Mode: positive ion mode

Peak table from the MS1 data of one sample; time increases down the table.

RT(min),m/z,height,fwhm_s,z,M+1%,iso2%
15.66,401.278,1.4e1,5,-,-,-
15.67,594.577,4.8e1,4,-,-,-
15.67,638.640,4.1e1,6,-,-,-
15.67,548.517,3.9e1,4,-,-,-
15.67,577.539,2.9e1,6,-,-,-
15.67,665.660,2.7e1,4,-,-,-
15.67,691.665,1.8e1,5,-,-,-
15.67,514.509,1.7e1,4,-,-,-
15.67,698.641,1.6e1,6,-,-,-
15.67,705.695,1.3e1,5,-,-,-
15.68,522.499,4.9e1,8,-,-,-
15.68,498.499,2.6e1,3,-,-,-
15.68,511.494,1.9e1,8,-,-,-
15.68,927.215,1.6e1,6,-,-,-
15.69,496.475,3.2e1,8,-,-,-
15.69,101.506,2.7e1,10,-,-,-
15.69,587.537,2.5e1,3,-,-,-
15.69,424.367,1.6e1,5,-,-,-
15.69,794.545,1.4e1,5,-,-,-
15.69,636.634,4.6e1,4,-,-,-
15.69,581.575,3.2e1,7,-,-,-
15.70,594.590,5.3e1,6,-,-,-
15.70,540.538,5.2e1,6,-,-,-
15.70,646.614,4.2e1,3,1,61,-
15.70,674.642,3.5e1,4,-,-,-
15.70,142.988,3.5e1,13,-,-,-
15.70,520.479,2.9e1,4,-,-,-
15.71,624.633,4.0e1,5,-,-,-
15.71,567.572,3.9e1,5,-,-,-
15.71,146.979,3.1e1,9,-,-,-
15.71,651.661,3.0e1,6,-,-,-
15.71,484.386,2.5e1,12,-,-,-
15.72,554.559,5.3e1,8,-,-,-
15.72,617.570,2.2e1,4,-,-,-
15.72,612.636,1.9e1,6,-,-,-
15.73,510.497,4.3e1,9,-,-,-
15.73,591.563,3.5e1,5,-,-,-
15.73,577.547,3.5e1,4,-,-,-
15.73,560.505,3.2e1,3,-,-,-
15.73,422.304,2.6e1,5,-,-,-
15.73,718.714,1.0e1,5,-,-,-
15.74,596.592,4.6e1,4,-,-,-
15.74,526.529,4.3e1,10,-,-,-
15.74,496.463,3.5e1,3,-,-,-
15.75,574.528,3.7e1,10,-,-,-
15.75,652.662,3.0e1,5,-,-,-
15.75,600.534,2.9e1,2,-,-,-
15.75,653.679,2.2e1,5,-,-,-
15.75,590.555,5.6e1,13,-,-,-
15.75,634.619,5.3e1,9,-,-,-
15.75,676.657,3.2e1,5,-,-,-
15.75,115.964,2.3e1,10,-,-,-
15.75,661.635,2.0e1,13,-,-,-
15.75,507.282,1.5e1,3,-,-,-
15.75,261.133,8.1e0,6,-,-,-
15.76,534.501,4.5e1,4,-,-,-
15.76,581.564,4.4e1,5,-,-,-
15.76,648.630,4.3e1,7,-,-,-
15.76,619.601,4.3e1,8,-,-,-
15.76,636.625,4.2e1,4,-,-,-
15.76,453.784,2.1e1,9,-,-,-
15.76,707.719,1.7e1,4,-,-,-
15.76,117.960,1.5e1,3,-,-,-
15.77,112.518,5.0e1,10,-,-,-
15.77,664.669,3.2e1,3,-,-,-
15.77,146.983,3.2e1,5,-,-,-
15.77,758.504,2.3e1,3,-,-,-
15.77,587.528,2.1e1,12,-,-,-
15.77,714.651,1.7e1,4,-,-,-
15.77,484.488,1.5e1,4,-,-,-
15.77,478.432,9.1e0,6,-,-,-
15.78,582.588,4.6e1,8,-,-,-
15.78,526.520,3.3e1,4,-,-,-
15.78,525.512,3.0e1,8,-,-,-
15.78,533.481,1.7e1,10,-,-,-
15.78,244.888,1.5e1,5,-,-,-
15.79,576.545,5.4e1,8,-,-,-
15.79,628.567,3.7e1,3,1,54,-
15.79,546.492,2.5e1,4,-,-,-
15.79,537.509,2.5e1,3,-,-,-
15.79,245.888,2.5e1,3,-,-,-
15.79,535.479,2.3e1,6,-,-,-
15.79,665.659,2.3e1,5,-,-,-
15.79,689.662,2.2e1,7,-,-,-
15.79,673.619,2.1e1,6,-,-,-
15.79,509.329,1.8e1,4,-,-,-
15.79,124.089,1.1e1,5,-,-,-
15.79,526.406,8.7e0,5,-,-,-
15.80,618.583,5.1e1,5,-,-,-
15.80,579.566,4.3e1,6,-,-,-
15.80,607.589,3.7e1,15,-,-,-
15.80,658.616,3.4e1,8,-,-,-
15.80,551.524,3.3e1,11,-,-,-
15.80,498.503,2.9e1,7,-,-,-
15.80,593.576,4.3e1,10,-,-,-
15.80,623.621,3.6e1,3,-,-,-
15.80,630.574,3.5e1,4,-,-,-
15.80,715.177,2.0e1,4,-,-,-
15.80,530.455,1.4e1,8,-,-,-
15.81,569.577,2.6e1,3,-,-,-
15.81,142.992,2.4e1,11,-,-,-
15.81,625.639,2.3e1,6,-,-,-
15.81,532.474,2.2e1,5,-,-,-
15.81,504.455,1.7e1,4,-,-,-
15.82,636.637,5.0e1,11,-,-,-
15.82,616.563,4.9e1,5,-,-,-
15.82,670.617,3.0e1,3,-,-,-
15.83,524.508,5.0e1,4,-,-,-
15.83,589.542,3.0e1,6,-,-,-
15.83,354.196,2.9e1,5,-,-,-
15.83,704.685,2.5e1,4,-,-,-
15.83,643.585,2.1e1,6,-,-,-
15.83,556.575,2.0e1,3,-,-,-
15.83,521.473,1.9e1,3,-,-,-
15.83,928.234,1.9e1,5,-,-,-
15.83,380.341,1.6e1,4,-,-,-
15.84,596.604,5.0e1,7,-,-,-
15.84,646.616,4.7e1,12,-,-,-
15.84,140.993,4.4e1,5,-,-,-
15.84,664.663,4.0e1,3,-,-,-
15.84,182.963,3.5e1,6,-,-,-
15.84,539.523,2.9e1,11,-,-,-
15.84,396.222,2.5e1,5,-,-,-
15.84,601.535,2.0e1,3,-,-,-
15.84,149.023,1.7e1,4,-,-,-
15.84,356.186,1.3e1,3,-,-,-
15.84,638.398,1.3e1,5,-,-,-
15.84,224.988,9.1e0,6,-,-,-
15.85,574.528,3.9e1,20,-,-,-
15.85,522.493,3.7e1,9,-,-,-
15.85,633.601,3.4e1,4,-,-,-
15.85,609.617,3.0e1,7,-,-,-
15.85,284.913,2.8e1,9,-,-,-
15.85,659.612,2.3e1,4,-,-,-
15.85,112.087,1.9e1,3,-,-,-
15.85,521.480,1.8e1,6,-,-,-
15.85,341.255,9.6e0,4,-,-,-
15.86,609.603,4.2e1,17,-,-,-
15.86,605.566,3.8e1,4,-,-,-
15.86,614.557,3.4e1,4,-,-,-
15.86,670.594,3.1e1,9,-,-,-
15.86,507.465,1.6e1,4,-,-,-
15.86,519.472,1.1e1,6,-,-,-
15.86,610.609,4.7e1,8,1,47,-
15.86,565.540,3.8e1,4,-,-,-
15.86,603.553,3.6e1,10,-,-,-
15.86,629.585,2.6e1,8,-,-,-
15.86,182.188,2.3e1,2,-,-,-
15.86,514.528,2.1e1,5,-,-,-
15.86,513.508,1.1e1,4,-,-,-
15.87,620.598,5.6e1,20,-,-,-
15.87,624.629,4.8e1,9,-,-,-
15.87,674.645,4.6e1,8,-,-,-
15.87,548.510,4.5e1,12,-,-,-
15.87,602.551,4.3e1,7,-,-,-
15.87,535.489,2.8e1,9,-,-,-
15.87,663.658,2.0e1,4,-,-,-
15.87,250.181,1.3e1,6,-,-,-
15.88,588.537,4.6e1,4,-,-,-
15.88,103.957,2.2e1,14,-,-,-
15.88,707.473,1.2e1,3,-,-,-
15.89,658.615,3.3e1,4,-,-,-
15.89,520.488,2.6e1,3,-,-,-
15.89,684.636,2.2e1,9,-,-,-
15.89,445.317,1.6e1,6,-,-,-
15.89,545.478,1.5e1,6,-,-,-
15.90,577.535,4.2e1,8,-,-,-
15.90,586.538,2.9e1,6,-,-,-
15.90,182.193,2.4e1,5,-,-,-
15.90,569.586,2.2e1,4,-,-,-
15.90,701.682,1.2e1,5,-,-,-
15.91,554.555,5.5e1,6,-,-,-
15.91,630.591,4.1e1,9,-,-,-
15.91,182.965,4.0e1,5,-,-,-
15.91,570.577,2.5e1,7,-,-,-
15.91,568.567,5.6e1,10,-,-,-
15.91,540.534,4.7e1,5,-,-,-
15.91,610.623,4.7e1,3,-,-,-
15.91,496.482,3.5e1,9,-,-,-
15.91,661.639,2.4e1,5,-,-,-
15.91,506.466,2.3e1,5,-,-,-
15.91,523.497,2.2e1,7,-,-,-
15.91,573.508,1.7e1,4,-,-,-
15.91,114.015,1.3e1,7,-,-,-
15.92,616.571,4.7e1,6,-,-,-
15.92,579.561,4.4e1,4,-,-,-
15.92,698.630,2.5e1,10,-,-,-
15.92,484.379,2.0e1,5,-,-,-
15.92,544.482,1.1e1,5,-,-,-
15.93,536.509,5.0e1,20,-,-,-
15.93,494.463,2.8e1,10,-,-,-
15.93,635.636,2.4e1,5,-,-,-
15.93,357.266,2.3e1,3,-,-,-
15.93,555.568,2.1e1,5,-,-,-
15.93,689.654,1.8e1,3,-,-,-
15.93,671.613,1.5e1,4,-,-,-
15.93,136.020,1.4e1,5,-,-,-
15.93,100.960,1.4e1,5,-,-,-
15.94,588.548,4.1e1,10,-,-,-
15.94,602.562,3.9e1,6,-,-,-
15.94,690.681,3.1e1,23,-,-,-
15.94,589.547,3.1e1,3,-,-,-
15.94,666.672,2.9e1,8,-,-,-
15.94,149.026,9.1e0,5,-,-,-
15.95,644.600,4.6e1,5,-,-,-
15.95,664.669,4.1e1,5,-,-,-
15.95,496.462,3.1e1,6,-,-,-
15.95,696.629,2.2e1,3,-,-,-
15.95,486.498,2.1e1,5,-,-,-
15.95,245.883,1.7e1,5,-,-,-
15.95,559.487,1.7e1,6,-,-,-
15.95,217.101,1.6e1,9,-,-,-
15.96,243.887,4.1e1,3,-,-,-
15.96,600.544,3.5e1,5,-,-,-
15.96,145.954,2.9e1,7,-,-,-
15.96,663.464,2.1e1,5,-,-,-
15.96,521.494,1.9e1,5,-,-,-
15.96,101.014,1.2e1,4,-,-,-
15.97,540.541,4.8e1,21,-,-,-
15.97,619.584,3.5e1,4,-,-,-
15.97,670.623,2.5e1,6,-,-,-
15.97,645.613,2.1e1,6,-,-,-
15.97,140.966,1.3e1,5,-,-,-
15.97,605.570,4.8e1,8,-,-,-
15.97,624.638,4.1e1,4,-,-,-
15.97,628.557,3.8e1,6,-,-,-
15.97,702.687,2.7e1,11,-,-,-
15.98,937.572,5.1e1,9,-,-,-
15.98,526.535,3.9e1,8,-,-,-
15.98,563.530,3.5e1,9,-,-,-
15.98,508.481,3.4e1,10,-,-,-
15.98,113.013,3.2e1,6,-,-,-
15.98,182.188,3.1e1,7,-,-,-
15.98,575.518,2.6e1,9,-,-,-
15.98,561.516,2.2e1,9,-,-,-
15.99,648.631,4.9e1,3,-,-,-
15.99,588.538,4.2e1,5,-,-,-
15.99,586.524,3.0e1,6,-,-,-
15.99,384.347,2.5e1,4,-,-,-
16.00,548.511,4.5e1,4,-,-,-
16.00,662.643,3.9e1,4,-,-,-
16.00,630.581,3.9e1,3,-,-,-
16.00,512.510,3.7e1,11,-,-,-
16.00,716.681,2.3e1,4,-,-,-
16.00,112.087,2.1e1,5,-,-,-
16.00,683.626,1.4e1,4,-,-,-
16.01,662.658,4.9e1,11,-,-,-
16.01,635.617,4.2e1,4,-,-,-
16.01,510.488,3.9e1,4,-,-,-
16.01,572.511,2.4e1,7,-,-,-
16.01,686.644,2.3e1,3,-,-,-
16.01,366.320,7.1e0,6,-,-,-
16.02,285.299,3.9e1,4,-,-,-
16.02,243.881,3.7e1,3,-,-,-
16.02,637.642,2.3e1,6,-,-,-
16.02,445.310,2.2e1,2,-,-,-
16.02,611.616,2.1e1,8,-,-,-
16.02,702.527,9.1e0,4,-,-,-
16.02,622.622,5.1e1,6,-,-,-
16.02,619.602,3.2e1,4,-,-,-
16.02,645.600,3.0e1,3,-,-,-
16.02,385.297,2.8e1,5,-,-,-
16.02,395.232,1.6e1,5,-,-,-
16.03,676.662,5.5e1,11,-,-,-
16.03,621.595,3.4e1,7,-,-,-
16.03,628.581,2.7e1,3,-,-,-
16.03,250.175,1.6e1,11,-,-,-
16.03,719.711,1.5e1,5,-,-,-
16.03,394.339,1.4e1,4,-,-,-
16.03,101.505,1.2e1,8,-,-,-
16.04,146.980,3.7e1,12,-,-,-
16.04,617.411,3.3e1,4,-,-,-
16.04,553.547,3.2e1,3,-,-,-
16.04,685.613,2.1e1,7,-,-,-
16.04,526.400,1.0e1,4,-,-,-
16.05,567.562,3.7e1,12,-,-,-
16.05,407.327,2.5e1,7,-,-,-
16.05,661.650,2.5e1,9,-,-,-
16.05,494.456,2.4e1,5,-,-,-
16.05,575.532,2.2e1,4,-,-,-
16.05,429.293,2.0e1,6,-,-,-
16.05,679.692,2.0e1,6,-,-,-
16.06,562.525,5.0e1,6,-,-,-
16.06,508.475,2.7e1,6,-,-,-
16.06,655.605,2.7e1,4,-,-,-
16.06,663.656,2.6e1,13,-,-,-
16.06,113.017,2.5e1,6,-,-,-
16.06,339.349,2.2e1,4,-,-,-
16.06,528.536,1.8e1,5,-,-,-
16.07,642.601,3.0e1,5,-,-,-
16.07,714.670,2.3e1,5,-,-,-
16.07,102.126,2.2e1,12,-,-,-
16.07,736.751,1.2e1,5,-,-,-
16.08,616.581,3.9e1,9,-,-,-
16.08,145.955,2.6e1,3,-,-,-
16.08,424.374,2.5e1,7,-,-,-
16.08,675.663,2.0e1,4,-,-,-
16.08,408.358,1.7e1,4,-,-,-
16.08,657.607,1.6e1,4,-,-,-
16.08,624.631,5.5e1,10,-,-,-
16.08,647.631,2.8e1,4,-,-,-
16.08,547.477,2.6e1,4,-,-,-
16.08,665.660,2.2e1,6,-,-,-
16.08,142.994,1.9e1,12,-,-,-
16.08,112.090,1.8e1,4,-,-,-
16.09,610.605,4.6e1,4,-,-,-
16.09,565.543,3.8e1,12,-,-,-
16.09,704.690,2.7e1,6,-,-,-
16.09,627.528,1.7e1,5,-,-,-
16.09,102.090,1.6e1,6,-,-,-
16.10,550.531,5.4e1,12,-,-,-
16.10,602.560,4.9e1,5,-,-,-
16.10,697.630,1.6e1,4,-,-,-
16.11,646.610,5.5e1,6,-,-,-
16.11,522.495,4.4e1,9,-,-,-
16.11,595.594,3.8e1,8,-,-,-
16.11,243.886,3.6e1,4,-,-,-
16.11,657.612,2.5e1,6,-,-,-
16.11,585.483,2.0e1,5,-,-,-
16.11,684.639,1.9e1,5,-,-,-
16.11,663.459,1.9e1,3,-,-,-
16.12,660.630,5.2e1,20,-,-,-
16.12,554.555,5.1e1,3,-,-,-
16.12,680.686,3.4e1,3,-,-,-
16.12,441.313,1.5e1,3,-,-,-
16.13,582.587,5.2e1,13,-,-,-
16.13,589.538,3.2e1,12,-,-,-
16.13,617.565,3.0e1,7,-,-,-
16.13,562.530,5.4e1,8,-,-,-
16.13,688.648,3.8e1,5,-,-,-
16.13,541.550,2.8e1,4,-,-,-
16.13,626.541,2.1e1,6,-,-,-
16.13,480.429,1.6e1,4,-,-,-
16.13,495.326,1.5e1,5,-,-,-
16.14,644.602,4.8e1,6,-,-,-
16.14,143.961,4.4e1,3,-,-,-
16.14,561.516,3.0e1,5,-,-,-
16.14,313.246,2.7e1,6,-,-,-
16.14,570.471,2.2e1,4,-,-,-
16.14,484.486,2.2e1,9,-,-,-
16.14,424.353,1.9e1,4,-,-,-
16.14,509.483,1.5e1,3,-,-,-
16.14,486.493,1.5e1,5,-,-,-
16.14,716.195,1.4e1,5,-,-,-
16.14,544.486,1.3e1,5,-,-,-
16.15,674.651,4.1e1,9,-,-,-
16.15,603.554,4.1e1,13,-,-,-
16.15,652.666,3.4e1,3,-,-,-
16.15,688.665,3.1e1,4,-,-,-
16.15,628.566,3.0e1,3,-,-,-
16.15,600.405,2.0e1,5,-,-,-
16.15,701.664,1.4e1,8,-,-,-
16.16,406.324,5.6e1,4,-,-,-
16.16,588.543,4.7e1,5,-,-,-
16.16,510.500,3.5e1,6,-,-,-
16.16,182.961,2.8e1,10,-,-,-
16.16,586.514,2.5e1,5,-,-,-
16.16,617.417,2.1e1,4,-,-,-
16.16,612.644,1.9e1,6,-,-,-
16.16,101.008,1.2e1,8,-,-,-
16.16,115.965,1.1e1,7,-,-,-
16.16,457.324,1.0e1,4,-,-,-
16.17,591.560,3.8e1,7,-,-,-
16.17,534.497,3.6e1,10,-,-,-
16.17,692.689,3.1e1,10,-,-,-
16.17,583.581,2.7e1,5,-,-,-
16.17,698.630,2.2e1,7,-,-,-
16.17,527.535,1.5e1,4,-,-,-
16.18,631.590,3.5e1,18,-,-,-
16.18,339.346,2.2e1,5,-,-,-
16.18,113.016,2.0e1,11,-,-,-
16.18,685.599,2.0e1,7,-,-,-
16.18,861.477,1.7e1,7,-,-,-
16.19,650.650,5.4e1,11,-,-,-
16.19,648.625,5.3e1,10,1,58,-
16.19,662.642,5.2e1,8,-,-,-
16.19,507.458,2.1e1,5,-,-,-
16.19,186.978,2.0e1,4,-,-,-
16.19,579.550,4.9e1,8,-,-,-
16.19,678.676,3.6e1,12,-,-,-
16.19,384.339,2.3e1,5,-,-,-
16.19,466.432,1.4e1,5,-,-,-
16.20,576.543,5.5e1,22,1,60,-
16.20,554.556,5.3e1,13,-,-,-
16.20,616.571,5.2e1,9,-,-,-
16.20,633.596,4.3e1,13,-,-,-
16.20,658.615,4.2e1,5,-,-,-
16.20,547.484,2.9e1,5,-,-,-
16.20,587.526,2.6e1,5,-,-,-
16.20,700.667,2.1e1,5,-,-,-
16.21,638.650,5.4e1,3,-,-,-
16.21,538.528,5.2e1,4,1,55,-
16.21,642.580,3.5e1,7,-,-,-
16.21,572.498,3.1e1,8,-,-,-
16.21,575.508,2.9e1,4,-,-,-
16.21,687.635,2.0e1,5,-,-,-
16.21,531.466,1.4e1,4,-,-,-
16.21,928.236,9.1e0,3,-,-,-
16.21,101.506,8.6e0,3,-,-,-
16.22,562.521,4.8e1,11,-,-,-
